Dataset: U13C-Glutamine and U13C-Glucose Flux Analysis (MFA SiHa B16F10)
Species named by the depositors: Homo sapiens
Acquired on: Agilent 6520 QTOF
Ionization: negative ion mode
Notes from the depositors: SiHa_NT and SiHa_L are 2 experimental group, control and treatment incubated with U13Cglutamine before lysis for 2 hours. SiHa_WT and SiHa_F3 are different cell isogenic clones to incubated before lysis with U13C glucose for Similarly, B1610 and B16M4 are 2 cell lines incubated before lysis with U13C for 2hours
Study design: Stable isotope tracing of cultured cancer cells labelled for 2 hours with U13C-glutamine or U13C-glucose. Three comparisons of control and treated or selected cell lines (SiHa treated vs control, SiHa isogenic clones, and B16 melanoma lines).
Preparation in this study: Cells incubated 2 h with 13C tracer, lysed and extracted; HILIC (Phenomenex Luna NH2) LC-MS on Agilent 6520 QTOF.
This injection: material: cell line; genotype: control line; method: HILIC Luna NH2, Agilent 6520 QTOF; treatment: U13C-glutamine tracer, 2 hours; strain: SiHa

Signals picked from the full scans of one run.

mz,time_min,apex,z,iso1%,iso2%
691.972,22.17,1.0e3,-,-,-
433.292,22.19,1.8e3,-,-,-
176.976,22.19,1.3e3,-,-,-
593.778,22.19,1.0e3,-,-,-
368.803,22.19,9.8e2,-,-,-
356.997,22.20,1.3e3,-,-,-
275.102,22.20,1.0e3,-,-,-
330.996,22.20,1.0e3,-,-,-
230.857,22.22,1.0e3,-,-,-
270.930,22.24,2.2e3,-,-,-
432.263,22.24,9.5e2,-,-,-
374.854,22.29,1.9e3,-,-,-
150.944,22.29,1.5e3,-,-,-
177.034,22.30,1.4e3,-,-,-
434.967,22.30,9.8e2,1,40,-
314.886,22.34,1.2e3,-,-,-
358.875,22.35,1.0e3,-,-,-
295.890,22.37,1.2e3,-,-,-
340.899,22.39,1.3e3,-,-,-
516.809,22.39,1.2e3,-,-,-
491.801,22.39,1.2e3,-,-,-
168.965,22.39,1.1e3,-,-,-
253.020,22.40,1.8e3,-,-,-
176.045,22.42,2.2e3,-,-,-
1030.010,22.44,2.4e3,-,-,-
691.974,22.44,2.2e3,-,-,-
59.015,22.44,2.1e3,-,-,-
141.016,22.44,1.6e3,-,-,-
639.782,22.44,1.3e3,-,-,-
492.798,22.44,1.1e3,-,-,-
958.971,22.44,1.1e3,-,-,-
376.855,22.44,1.0e3,-,-,-
176.925,22.45,2.5e3,-,-,-
447.276,22.47,1.0e3,-,-,-
230.857,22.47,9.8e2,-,-,-
271.880,22.49,1.2e3,-,-,-
358.881,22.49,1.1e3,-,-,-
285.094,22.49,1.0e3,-,-,-
400.861,22.50,1.5e3,-,-,-
551.194,22.54,3.2e3,2,49,-
